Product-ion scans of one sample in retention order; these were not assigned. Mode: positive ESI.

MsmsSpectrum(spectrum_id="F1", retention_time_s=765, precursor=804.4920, data=[(133.0901, 14), (330.1777, 7), (343.9477, 6), (413.2698, 100), (414.2697, 57), (414.2934, 14), (415.2855, 14), (535.3960, 6), (570.2963, 6), (588.2916, 9), (672.1193, 18), (770.4571, 8), (774.4869, 6), (804.4821, 59)])

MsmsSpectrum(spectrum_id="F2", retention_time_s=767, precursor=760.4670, data=[(144.0796, 4), (154.1184, 5), (184.0786, 8), (191.1272, 4), (203.1569, 8), (233.1756, 3), (471.3360, 4), (616.4048, 8), (635.4407, 5), (714.9710, 6), (720.0860, 4), (730.9858, 4), (742.4144, 4), (760.4749, 100)])

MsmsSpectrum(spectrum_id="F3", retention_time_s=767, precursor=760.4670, data=[(59.0522, 37), (99.0909, 67), (115.0780, 54), (117.0914, 44), (133.0900, 100), (341.3470, 37), (413.2733, 70), (451.8600, 85), (478.9240, 56), (481.3393, 44), (639.4876, 56), (711.9985, 52), (730.4716, 82), (735.5177, 44)])

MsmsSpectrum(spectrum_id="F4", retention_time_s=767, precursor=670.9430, data=[(99.1161, 86), (133.0850, 44), (175.1320, 94), (233.1813, 66), (301.0797, 50), (350.2529, 82), (353.2082, 42), (394.3030, 50), (423.2461, 100), (436.9126, 48), (538.3447, 48), (555.0135, 92), (642.4205, 58), (642.4477, 48)])

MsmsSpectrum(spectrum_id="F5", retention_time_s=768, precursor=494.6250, data=[(89.0580, 75), (164.9934, 65), (165.1248, 45), (177.1132, 91), (214.1442, 75), (215.0677, 45), (241.1743, 55), (263.0908, 85), (285.1755, 64), (309.2933, 87), (415.3256, 64), (422.3130, 58), (455.3029, 100), (472.3737, 84)])

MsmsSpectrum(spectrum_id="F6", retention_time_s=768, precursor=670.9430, data=[(173.0679, 42), (210.0934, 42), (236.0358, 63), (301.0693, 46), (301.0832, 40), (364.9691, 44), (393.2998, 72), (494.0669, 60), (529.3341, 54), (549.2283, 79), (574.5397, 81), (590.9501, 42), (594.2587, 40), (654.5265, 100)])

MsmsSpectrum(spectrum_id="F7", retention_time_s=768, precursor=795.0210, data=[(117.0899, 4), (173.1196, 7), (192.1507, 6), (220.0319, 6), (325.2050, 4), (511.7285, 4), (513.1210, 4), (620.4070, 4), (623.2770, 4), (681.5569, 9), (708.9579, 4), (734.4310, 8), (754.3978, 4), (795.0288, 100)])

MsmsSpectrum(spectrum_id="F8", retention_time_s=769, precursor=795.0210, data=[(336.2365, 32), (381.1863, 37), (411.2018, 40), (453.2885, 100), (521.3499, 30), (539.3855, 40), (549.4489, 43), (562.2993, 28), (579.2434, 29), (642.9119, 28), (681.3964, 62), (708.4507, 34), (708.9712, 30), (736.9931, 32)])

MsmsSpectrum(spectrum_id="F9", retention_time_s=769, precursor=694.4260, data=[(131.0737, 2), (245.1865, 3), (332.2326, 2), (375.2012, 2), (464.2306, 2), (526.1258, 2), (537.2687, 3), (553.2554, 3), (586.5148, 2), (597.5074, 2), (631.4650, 3), (664.4484, 2), (664.9414, 5), (694.4305, 100)])

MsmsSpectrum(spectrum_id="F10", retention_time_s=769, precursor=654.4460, data=[(80.9464, 46), (101.0595, 62), (188.1015, 64), (253.0084, 56), (289.2964, 49), (302.1207, 56), (340.1686, 97), (430.6726, 49), (471.1368, 56), (572.3723, 54), (582.5500, 51), (615.3953, 100), (620.3987, 100), (637.3859, 51)])

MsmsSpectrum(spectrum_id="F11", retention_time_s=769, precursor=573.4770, data=[(175.1284, 2), (236.1641, 100), (237.1660, 16), (267.0462, 3), (427.1093, 2), (486.4407, 2), (513.4636, 2), (530.4148, 2), (538.4431, 2)])

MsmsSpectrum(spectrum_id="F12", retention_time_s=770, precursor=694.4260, data=[(175.1304, 36), (206.1386, 34), (542.1972, 41), (601.2360, 43), (613.4081, 38), (617.3887, 85), (620.4312, 92), (631.4798, 54), (632.5299, 64), (638.4697, 41), (653.4923, 41), (665.4250, 77), (665.9454, 100), (667.4673, 72)])

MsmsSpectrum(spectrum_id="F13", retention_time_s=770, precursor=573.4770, data=[(83.0222, 2), (100.1175, 5), (175.0362, 2), (236.1623, 100), (236.1768, 30), (237.1691, 19), (384.1522, 2), (552.0333, 3), (555.4379, 10), (556.4562, 5), (573.4850, 8)])

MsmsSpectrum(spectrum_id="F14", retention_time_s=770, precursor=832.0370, data=[(205.1327, 34), (207.0383, 16), (281.0561, 41), (305.2682, 41), (341.0277, 33), (355.0700, 100), (356.0855, 22), (400.1286, 23), (417.2718, 29), (429.0930, 39), (475.4406, 26), (503.0993, 41), (618.8908, 27), (816.6235, 42)])

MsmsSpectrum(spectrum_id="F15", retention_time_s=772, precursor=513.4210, data=[(133.0639, 46), (135.1253, 54), (139.1196, 67), (149.0957, 46), (215.1919, 74), (221.1472, 78), (238.1235, 57), (257.2721, 63), (289.2212, 83), (301.1880, 54), (387.2495, 87), (414.3194, 98), (473.3017, 100), (496.2356, 52)])

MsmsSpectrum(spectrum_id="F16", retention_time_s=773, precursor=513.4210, data=[(115.0678, 27), (167.0336, 27), (173.9785, 29), (259.2300, 41), (279.0850, 53), (312.1189, 45), (387.1892, 48), (395.3069, 27), (397.1235, 64), (401.1277, 32), (405.2726, 100), (413.3543, 39), (418.2215, 32), (431.3352, 29)])

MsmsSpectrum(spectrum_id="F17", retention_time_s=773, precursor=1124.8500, data=[(160.0687, 45), (386.3712, 70), (605.5000, 45), (706.3138, 67), (898.8513, 63), (902.1873, 57), (995.5577, 60), (1027.2529, 50), (1107.7839, 100), (1107.8175, 57), (1108.7786, 45), (1115.5537, 57)])

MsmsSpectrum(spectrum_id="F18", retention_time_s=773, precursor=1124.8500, data=[(177.1117, 84), (309.1674, 66), (385.3760, 100), (837.1174, 91), (1081.0248, 84), (1107.7749, 59), (1108.7706, 75)])

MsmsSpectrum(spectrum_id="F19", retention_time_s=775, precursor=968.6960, data=[(280.0589, 9), (360.1102, 5), (439.1883, 6), (573.3130, 6), (686.5255, 18), (699.2674, 9), (796.0333, 7), (848.0200, 5), (939.8321, 7), (948.0767, 7), (950.3768, 6), (968.6966, 100)])

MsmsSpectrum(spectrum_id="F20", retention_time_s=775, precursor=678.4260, data=[(115.0725, 15), (117.0892, 6), (196.1889, 6), (331.2628, 5), (405.2829, 6), (421.2338, 4), (426.2372, 4), (432.6818, 7), (451.2935, 4), (505.3989, 4), (604.6554, 11), (641.4019, 5), (656.1119, 8), (678.4303, 100)])

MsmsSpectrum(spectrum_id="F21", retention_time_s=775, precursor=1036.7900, data=[(309.1905, 13), (429.6733, 10), (517.4482, 9), (518.4357, 11), (530.4213, 10), (561.4916, 18), (608.4689, 10), (635.3890, 12), (800.8435, 11), (900.1416, 11), (960.4870, 14), (984.2225, 12), (1008.1328, 11), (1036.7983, 100)])

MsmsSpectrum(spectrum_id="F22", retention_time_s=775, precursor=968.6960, data=[(415.2101, 10), (459.3576, 15), (463.0310, 10), (532.3461, 10), (554.9551, 11), (645.7582, 10), (658.7491, 11), (879.7206, 15), (923.5569, 12), (968.6926, 100)])

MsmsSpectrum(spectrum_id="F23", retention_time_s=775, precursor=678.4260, data=[(115.0754, 30), (147.0045, 28), (231.1596, 30), (240.1451, 51), (401.2629, 28), (410.2422, 30), (462.2608, 34), (487.0391, 34), (566.2130, 31), (567.8207, 28), (625.5148, 36), (638.4377, 100), (640.3910, 37), (663.9208, 55)])

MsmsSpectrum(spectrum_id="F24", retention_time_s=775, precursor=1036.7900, data=[(73.0628, 45), (177.1089, 45), (219.1267, 70), (221.1355, 43), (519.0022, 48), (574.3777, 64), (657.5469, 43), (670.4364, 45), (670.4805, 45), (790.0399, 43), (795.5460, 59), (845.0831, 100), (1017.7545, 48), (1019.7730, 79)])

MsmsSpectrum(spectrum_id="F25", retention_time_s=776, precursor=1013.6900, data=[(428.2836, 5), (511.7902, 11), (570.0674, 3), (573.3091, 5), (587.6486, 5), (812.9142, 6), (854.3109, 4), (1013.6768, 100)])

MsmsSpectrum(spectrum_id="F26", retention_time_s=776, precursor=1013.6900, data=[(508.0235, 100), (624.6802, 18), (646.9078, 24), (708.3478, 19), (812.0962, 18), (885.9959, 18), (971.0062, 20), (973.0332, 33)])

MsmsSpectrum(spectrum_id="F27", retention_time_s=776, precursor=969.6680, data=[(245.2304, 5), (267.2711, 7), (530.4391, 6), (675.4886, 6), (779.4139, 13), (834.0735, 12), (911.6304, 6), (922.4944, 6), (928.0742, 6), (941.6633, 9), (969.6736, 100)])

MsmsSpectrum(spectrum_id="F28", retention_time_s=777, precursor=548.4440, data=[(136.0599, 34), (152.0663, 36), (195.0720, 34), (245.0691, 28), (292.0100, 34), (327.3614, 100), (376.3167, 73), (483.6549, 45), (489.1154, 39), (489.4780, 48), (490.2538, 49), (504.2939, 37), (509.1292, 40), (513.3889, 54)])

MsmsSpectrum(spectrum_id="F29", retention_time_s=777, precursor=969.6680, data=[(145.8953, 3), (393.8511, 4), (439.2178, 11), (488.7897, 5), (615.5200, 5), (669.4485, 3), (768.9620, 4), (782.0868, 4), (796.4835, 3), (960.9296, 5), (962.1242, 6), (966.5297, 3), (967.8499, 5), (969.6561, 100)])

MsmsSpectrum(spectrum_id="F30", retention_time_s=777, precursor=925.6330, data=[(302.7133, 6), (345.2010, 3), (437.0695, 3), (444.2935, 3), (541.3912, 3), (639.9449, 3), (640.3948, 3), (725.9894, 4), (880.3293, 3), (894.5692, 3), (907.6460, 3), (925.6311, 100)])

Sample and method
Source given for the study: cover crops
Preparation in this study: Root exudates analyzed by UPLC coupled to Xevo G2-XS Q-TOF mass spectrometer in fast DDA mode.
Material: root exudate
Dataset: CoverCrop RootExudates LCMS/MS DDA
